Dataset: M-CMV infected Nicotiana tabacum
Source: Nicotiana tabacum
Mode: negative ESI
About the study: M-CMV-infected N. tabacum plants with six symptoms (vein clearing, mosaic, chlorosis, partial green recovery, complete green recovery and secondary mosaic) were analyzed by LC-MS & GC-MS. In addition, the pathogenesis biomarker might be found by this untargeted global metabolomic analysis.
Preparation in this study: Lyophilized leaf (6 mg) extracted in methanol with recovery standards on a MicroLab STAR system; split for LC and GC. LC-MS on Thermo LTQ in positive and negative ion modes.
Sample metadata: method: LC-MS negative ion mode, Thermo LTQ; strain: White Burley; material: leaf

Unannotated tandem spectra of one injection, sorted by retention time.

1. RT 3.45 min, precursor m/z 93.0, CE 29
58.9   1;
61.0   1;
73.9   1;
92.8   100

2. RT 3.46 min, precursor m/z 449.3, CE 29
239.0   21;
240.9   100;
242.1   6;
256.9   69;
259.0   4

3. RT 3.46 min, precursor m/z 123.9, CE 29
59.8   5;
61.7   100;
79.5   84;
104.8   8;
123.8   58

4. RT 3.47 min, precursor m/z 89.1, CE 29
74.9   1;
88.7   100

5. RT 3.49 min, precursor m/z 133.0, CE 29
114.7   3;
133.0   100

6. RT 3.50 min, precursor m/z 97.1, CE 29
52.6   3;
96.7   100

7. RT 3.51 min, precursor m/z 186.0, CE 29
89.8   9;
90.7   17;
91.7   27;
92.8   17;
114.9   6;
115.9   13;
116.9   15;
122.1   9;
122.9   13;
123.9   38;
125.0   26;
133.8   6;
134.7   6;
135.9   8;
141.0   23;
145.3   7;
146.0   21;
147.0   40;
147.9   38;
149.0   16;
153.8   5;
154.8   7;
165.1   7;
166.0   34;
167.0   100;
167.9   54;
168.9   5;
186.1   7

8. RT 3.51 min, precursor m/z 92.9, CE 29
91.7   8;
92.7   100

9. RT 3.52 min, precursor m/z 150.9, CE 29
59.8   2;
88.8   7;
98.9   6;
99.9   14;
100.9   2;
106.4   2;
108.1   1;
112.8   3;
118.8   7;
121.9   9;
123.0   5;
131.0   7;
131.8   7;
132.9   33;
135.9   4;
149.3   2;
150.9   100

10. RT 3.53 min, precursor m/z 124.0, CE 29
59.8   7;
61.7   100;
79.6   90;
96.8   5;
103.8   8;
104.9   14;
123.8   53

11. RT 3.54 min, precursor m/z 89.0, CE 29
74.9   1;
88.7   100

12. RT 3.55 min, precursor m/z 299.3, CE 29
96.9   10;
139.0   8;
143.0   31;
148.8   20;
155.0   12;
157.0   4;
165.0   20;
181.0   27;
183.0   88;
184.1   8;
193.0   13;
199.0   7;
201.1   100;
202.1   10;
211.0   15;
219.2   28;
263.1   54;
264.0   12;
281.0   39;
282.2   9

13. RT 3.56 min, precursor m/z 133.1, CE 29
88.0   1;
89.0   1;
100.9   1;
114.9   3;
132.9   100

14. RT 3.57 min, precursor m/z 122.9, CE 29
59.8   4;
90.8   3;
93.0   1;
103.9   2;
122.9   100

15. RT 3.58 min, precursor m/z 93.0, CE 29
61.9   1;
92.7   100

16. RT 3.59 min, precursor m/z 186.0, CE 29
89.8   9;
90.9   17;
91.9   32;
92.8   26;
94.0   6;
109.9   8;
115.8   16;
116.9   11;
121.7   10;
123.0   20;
123.9   35;
125.0   30;
134.9   14;
135.8   7;
140.1   9;
141.0   29;
142.0   7;
146.1   13;
146.9   42;
147.9   48;
148.9   15;
153.9   6;
154.9   10;
166.0   55;
166.9   100;
167.9   50;
169.0   6;
186.1   9

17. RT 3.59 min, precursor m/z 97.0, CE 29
52.7   3;
96.7   100

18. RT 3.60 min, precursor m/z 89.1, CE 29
87.9   20;
88.9   100

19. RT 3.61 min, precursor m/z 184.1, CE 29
88.8   14;
89.7   14;
90.7   24;
91.9   18;
92.8   16;
102.7   9;
110.9   9;
115.9   17;
119.7   10;
120.8   31;
121.9   12;
123.0   10;
124.5   10;
132.9   16;
135.9   8;
139.0   42;
140.1   38;
141.1   45;
145.9   23;
146.8   16;
151.7   9;
154.0   9;
154.8   32;
156.0   27;
164.8   68;
166.0   100;
166.8   12;
170.9   10

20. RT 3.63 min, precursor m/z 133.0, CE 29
88.9   1;
114.0   1;
114.8   3;
133.0   100

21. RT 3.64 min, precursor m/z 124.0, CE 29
61.7   100;
79.6   75;
104.8   7;
105.8   5;
123.9   62

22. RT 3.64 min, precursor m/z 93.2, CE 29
60.9   100;
73.0   67;
74.0   83

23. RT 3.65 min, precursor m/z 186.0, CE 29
88.8   8;
89.8   8;
90.7   18;
91.9   24;
92.7   26;
111.4   4;
115.9   15;
116.8   12;
121.9   16;
122.9   21;
123.9   45;
124.9   33;
133.9   6;
135.0   5;
135.8   10;
140.9   22;
142.0   10;
145.9   17;
147.0   47;
147.9   45;
148.9   10;
153.7   7;
154.9   11;
165.3   6;
166.0   42;
166.9   100;
168.0   56;
186.1   8

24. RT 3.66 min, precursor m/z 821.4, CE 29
666.4   4;
698.3   100;
789.4   12;
803.3   6

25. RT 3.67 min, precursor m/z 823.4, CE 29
698.3   100;
699.3   58;
700.4   7;
789.3   6;
790.4   4;
803.4   5;
804.4   4

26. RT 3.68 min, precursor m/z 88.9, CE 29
71.0   1;
74.9   1;
88.8   100

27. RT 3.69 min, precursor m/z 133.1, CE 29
87.9   1;
88.9   1;
114.9   3;
133.0   100

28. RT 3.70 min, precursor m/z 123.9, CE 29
61.7   100;
78.9   11;
79.8   56;
90.8   5;
103.9   6;
104.9   16;
123.9   36

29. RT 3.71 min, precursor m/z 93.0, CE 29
72.9   1;
92.8   100

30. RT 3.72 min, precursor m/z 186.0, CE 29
89.8   7;
90.8   13;
91.8   19;
92.9   13;
102.9   4;
103.8   5;
115.9   15;
116.9   6;
121.8   12;
123.0   14;
123.9   25;
125.0   29;
128.2   5;
134.0   6;
134.9   5;
135.9   5;
139.8   5;
140.9   18;
142.0   6;
146.0   16;
146.9   36;
148.0   37;
148.9   8;
154.8   7;
165.8   38;
167.0   100;
168.1   41;
186.0   7

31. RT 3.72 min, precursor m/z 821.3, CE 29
666.5   6;
698.3   100;
699.4   14;
771.4   5;
789.4   4;
803.4   35;
804.4   7

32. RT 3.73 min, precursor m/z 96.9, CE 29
52.8   3;
96.8   100

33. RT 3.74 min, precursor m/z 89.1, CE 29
87.9   18;
88.7   100

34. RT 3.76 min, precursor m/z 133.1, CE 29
114.1   1;
114.8   3;
133.0   100

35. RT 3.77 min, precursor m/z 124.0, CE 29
59.7   5;
61.8   100;
79.5   83;
90.8   4;
104.9   11;
123.8   54

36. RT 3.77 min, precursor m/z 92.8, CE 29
60.9   1;
91.0   1;
92.8   100

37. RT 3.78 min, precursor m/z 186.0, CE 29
71.8   6;
89.9   9;
90.8   29;
91.8   26;
92.8   20;
104.0   5;
115.0   6;
115.9   17;
116.9   6;
120.8   6;
121.9   17;
122.9   22;
123.9   34;
124.9   24;
135.0   7;
136.1   7;
140.9   18;
145.8   19;
146.9   47;
147.9   53;
148.9   15;
153.9   7;
154.9   10;
165.1   5;
166.0   46;
166.9   100;
168.0   66;
186.0   9

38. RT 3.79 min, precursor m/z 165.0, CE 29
70.8   6;
72.9   6;
73.8   16;
74.8   21;
75.8   7;
83.9   12;
84.8   6;
86.8   15;
92.9   28;
99.9   12;
100.9   22;
101.8   12;
102.9   17;
114.9   8;
118.0   8;
121.0   38;
122.1   8;
131.9   6;
132.8   42;
133.9   14;
134.9   7;
135.8   25;
136.9   85;
147.0   100;
148.0   30;
148.8   57;
149.9   7;
164.9   40

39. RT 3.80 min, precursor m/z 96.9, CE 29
52.8   4;
96.7   100

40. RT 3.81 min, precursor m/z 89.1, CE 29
88.0   19;
88.8   100

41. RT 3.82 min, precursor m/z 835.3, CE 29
771.4   19;
803.4   100;
804.3   7

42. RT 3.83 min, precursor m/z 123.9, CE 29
59.7   11;
61.7   100;
79.6   70;
90.7   6;
104.7   21;
123.8   79

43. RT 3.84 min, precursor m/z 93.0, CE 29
60.9   1;
63.9   1;
73.9   1;
92.8   100

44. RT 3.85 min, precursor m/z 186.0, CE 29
88.8   6;
89.8   9;
90.8   20;
91.9   21;
93.0   17;
93.8   5;
110.8   8;
114.9   6;
116.0   16;
116.9   10;
121.1   6;
121.9   15;
122.8   14;
124.0   37;
124.9   20;
134.9   7;
135.9   8;
141.0   27;
145.9   14;
146.9   50;
147.9   35;
148.9   9;
154.0   5;
155.0   20;
156.0   6;
165.7   41;
166.9   100;
167.9   44

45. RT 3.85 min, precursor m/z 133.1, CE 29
89.0   1;
100.9   1;
114.8   5;
133.0   100

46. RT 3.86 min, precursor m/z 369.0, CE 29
112.8   9;
118.9   7;
130.9   4;
142.8   11;
160.7   11;
178.9   100

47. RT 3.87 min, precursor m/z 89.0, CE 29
87.7   18;
88.7   100

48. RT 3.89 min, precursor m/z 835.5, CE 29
712.3   5;
727.4   5;
771.4   34;
772.5   14;
803.3   100;
804.4   40

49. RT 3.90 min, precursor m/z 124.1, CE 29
61.7   100;
79.7   68;
123.8   56

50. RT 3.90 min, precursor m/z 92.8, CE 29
60.9   1;
72.9   1;
73.9   1;
90.9   1;
92.8   100

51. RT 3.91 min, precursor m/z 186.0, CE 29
88.8   7;
89.9   9;
90.8   21;
91.7   23;
92.8   16;
110.8   7;
116.1   19;
116.9   14;
121.9   13;
122.8   23;
124.0   49;
124.9   43;
134.1   6;
135.0   10;
136.0   9;
140.2   8;
141.0   25;
142.0   7;
145.7   22;
146.9   44;
147.9   57;
148.9   11;
155.0   11;
165.8   36;
166.9   100;
167.9   59;
168.9   8;
186.0   7
